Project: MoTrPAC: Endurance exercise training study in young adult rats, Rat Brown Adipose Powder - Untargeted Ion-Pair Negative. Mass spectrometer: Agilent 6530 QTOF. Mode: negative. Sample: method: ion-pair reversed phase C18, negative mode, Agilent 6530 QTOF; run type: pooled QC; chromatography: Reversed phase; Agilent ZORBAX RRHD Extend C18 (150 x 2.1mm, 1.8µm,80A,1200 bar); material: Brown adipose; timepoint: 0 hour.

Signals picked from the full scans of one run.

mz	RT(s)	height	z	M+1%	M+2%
992.991	852	2.5e3	-	-	-
564.269	853	1.2e4	1	31	-
1081.666	853	9.9e3	1	10	-
231.934	853	6.6e3	-	-	-
1037.985	853	5.4e3	-	-	-
553.275	853	4.9e3	1	40	-
694.925	853	4.0e3	-	-	-
1171.000	853	3.9e3	-	-	-
1128.995	853	3.8e3	-	-	-
1166.994	853	3.4e3	-	-	-
1130.999	853	3.4e3	-	-	-
1164.996	853	3.3e3	-	-	-
1178.998	853	3.3e3	-	-	-
1118.996	853	3.2e3	-	-	-
1146.993	853	3.2e3	-	-	-
1108.993	853	3.1e3	-	-	-
1088.994	853	3.0e3	-	-	-
1112.997	853	3.0e3	-	-	-
1098.997	853	3.0e3	-	-	-
1004.989	853	2.9e3	-	-	-
586.251	853	2.8e3	-	-	-
1032.988	853	2.6e3	-	-	-
1014.004	853	2.2e3	-	-	-
283.123	854	4.7e3	-	-	-
868.023	854	4.2e3	-	-	-
1185.000	854	3.8e3	-	-	-
1072.993	854	3.8e3	-	-	-
1136.998	854	3.5e3	-	-	-
1162.999	854	3.4e3	-	-	-
1159.001	854	3.4e3	-	-	-
1116.007	854	3.2e3	-	-	-
1126.997	854	3.2e3	-	-	-
1036.005	854	3.0e3	-	-	-
1082.994	854	2.9e3	-	-	-
1016.000	854	2.8e3	1	76	-
1030.992	854	2.7e3	-	-	-
984.979	854	2.7e3	-	-	-
1012.987	854	2.6e3	-	-	-
415.332	854	2.6e3	-	-	-
956.985	854	2.5e3	-	-	-
468.263	854	2.3e3	-	-	-
918.992	854	2.2e3	-	-	-
1102.004	855	3.4e3	1	100	-
1194.009	855	3.4e3	1	95	106
1174.999	855	3.3e3	-	-	-
1146.007	855	3.2e3	-	-	-
1054.993	855	3.2e3	-	-	-
1172.998	855	3.2e3	-	-	-
1142.997	855	2.9e3	-	-	-
1092.004	855	2.8e3	-	-	-
1026.997	855	2.6e3	-	-	-
283.250	855	2.4e3	-	-	-
100.930	855	2.3e3	-	-	-
961.997	855	2.3e3	-	-	-
952.995	856	5.6e3	1	53	40
293.198	856	4.2e3	-	-	-
1132.998	856	3.4e3	-	-	-
1038.986	856	3.3e3	1	91	91
1169.000	856	3.3e3	-	-	-
1044.994	856	3.2e3	-	-	-
1188.999	856	3.2e3	-	-	-
1009.996	856	3.2e3	-	-	-
1076.992	856	3.2e3	-	-	-
1111.010	856	3.1e3	-	-	-
1100.007	856	3.1e3	-	-	-
1050.004	856	2.9e3	-	-	-
1062.990	856	2.9e3	-	-	-
1064.989	856	2.9e3	-	-	-
1090.004	856	2.9e3	-	-	-
1034.990	856	2.8e3	-	-	-
686.176	856	2.8e3	-	-	-
1114.009	856	2.8e3	-	-	-
1005.996	856	2.8e3	-	-	-
1024.988	856	2.7e3	-	-	-
1016.986	856	2.6e3	-	-	-
516.230	856	2.5e3	-	-	-
996.983	856	2.4e3	-	-	-
771.148	856	2.3e3	-	-	-
998.992	856	2.3e3	-	-	-
434.266	857	5.9e3	-	-	-
494.255	857	5.6e3	-	-	-
328.185	857	4.0e3	-	-	-
295.214	857	3.7e3	-	-	-
280.146	857	3.7e3	-	-	-
1120.008	857	3.4e3	-	-	-
1104.994	857	3.3e3	-	-	-
1066.993	857	3.3e3	-	-	-
1124.994	857	3.3e3	-	-	-
992.253	857	3.3e3	1	52	-
1196.999	857	3.3e3	1	104	-
1032.004	857	3.1e3	-	-	-
1110.998	857	3.1e3	1	106	-
1007.992	857	3.0e3	-	-	-
1026.986	857	2.9e3	-	-	-
1006.985	857	2.8e3	-	-	-
1022.994	857	2.7e3	-	-	-
1036.988	857	2.6e3	-	-	-
988.989	857	2.6e3	-	-	-
1020.991	857	2.5e3	-	-	-
572.286	858	5.9e3	1	48	25
484.255	858	4.2e3	-	-	-
1174.009	858	3.5e3	-	-	-
1074.992	858	3.4e3	-	-	-
1186.995	858	3.3e3	-	-	-
1128.009	858	3.2e3	-	-	-
1058.988	858	3.1e3	-	-	-
1046.993	858	3.1e3	-	-	-
989.994	858	3.0e3	-	-	-
1054.005	858	3.0e3	-	-	-
969.997	858	2.3e3	-	-	-
918.980	858	2.3e3	-	-	-
1002.995	858	2.2e3	-	-	-
978.986	858	2.2e3	-	-	-
266.200	859	5.5e3	-	-	-
456.287	859	4.0e3	-	-	-
1193.005	859	3.7e3	-	-	-
1158.015	859	3.5e3	-	-	-
1116.992	859	3.5e3	1	90	-
1092.995	859	3.1e3	1	101	-
1186.011	859	3.1e3	-	-	-
1166.007	859	3.1e3	-	-	-
1114.995	859	3.1e3	-	-	-
1176.012	859	3.1e3	-	-	-
1046.003	859	3.0e3	-	-	-
995.990	859	3.0e3	1	66	-
1080.987	859	3.0e3	-	-	-
1154.013	859	2.9e3	-	-	-
1056.003	859	2.8e3	-	-	-
1008.001	859	2.8e3	-	-	-
957.998	859	2.6e3	-	-	-
955.996	859	2.5e3	-	-	-
141.011	859	2.4e3	-	-	-
964.989	859	2.2e3	-	-	-
527.292	860	3.7e3	-	-	-
1152.011	860	3.5e3	-	-	-
1122.005	860	3.3e3	-	-	-
1108.006	860	3.2e3	-	-	-
1130.008	860	3.1e3	-	-	-
1003.994	860	3.1e3	-	-	-
1180.009	860	3.1e3	-	-	-
1140.997	860	3.1e3	1	108	-
1156.009	860	3.0e3	-	-	-
1190.010	860	2.9e3	-	-	-
329.192	860	2.8e3	-	-	-
993.998	860	2.7e3	-	-	-
976.963	860	2.7e3	-	-	-
1020.003	860	2.6e3	-	-	-
1000.003	860	2.6e3	-	-	-
947.997	860	2.4e3	-	-	-
1008.986	860	2.4e3	-	-	-
943.995	860	2.3e3	-	-	-
967.997	860	2.2e3	-	-	-
972.230	861	3.7e3	1	34	-
1086.006	861	3.3e3	-	-	-
954.005	861	3.2e3	-	-	-
1162.010	861	3.2e3	-	-	-
1144.010	861	3.1e3	1	107	-
1150.010	861	3.1e3	-	-	-
1148.009	861	3.1e3	-	-	-
1132.007	861	3.1e3	-	-	-
1042.004	861	3.1e3	1	92	-
1060.001	861	3.0e3	-	-	-
1072.008	861	3.0e3	-	-	-
1126.007	861	3.0e3	-	-	-
976.001	861	2.6e3	-	-	-
1018.989	861	2.4e3	-	-	-
927.990	861	2.2e3	-	-	-
931.991	861	2.2e3	-	-	-
933.991	861	2.2e3	-	-	-
974.994	861	2.2e3	-	-	-
744.922	862	5.4e3	-	-	-
1122.981	862	4.1e3	-	-	-
1140.007	862	3.4e3	-	-	-
1082.003	862	3.4e3	-	-	-
1134.008	862	3.3e3	-	-	-
1048.004	862	3.2e3	-	-	-
1023.999	862	3.2e3	-	-	-
1096.004	862	3.1e3	1	107	-
1088.003	862	2.9e3	-	-	-
1013.994	862	2.9e3	-	-	-
1058.001	862	2.8e3	-	-	-
951.995	862	2.6e3	-	-	-
968.984	862	2.2e3	-	-	-
350.111	863	9.7e3	-	-	-
435.086	863	4.5e3	-	-	-
690.007	863	4.5e3	-	-	-
774.981	863	4.4e3	-	-	-
605.033	863	4.2e3	-	-	-
859.963	863	3.6e3	-	-	-
1124.004	863	3.3e3	-	-	-
1170.014	863	3.3e3	-	-	-
1068.004	863	3.2e3	-	-	-
538.275	863	3.2e3	-	-	-
1160.009	863	3.1e3	-	-	-
1110.006	863	3.1e3	-	-	-
1064.002	863	3.1e3	-	-	-
1084.005	863	3.1e3	-	-	-
1192.012	863	3.0e3	-	-	-
1182.024	863	2.9e3	-	-	-
560.261	863	2.4e3	-	-	-
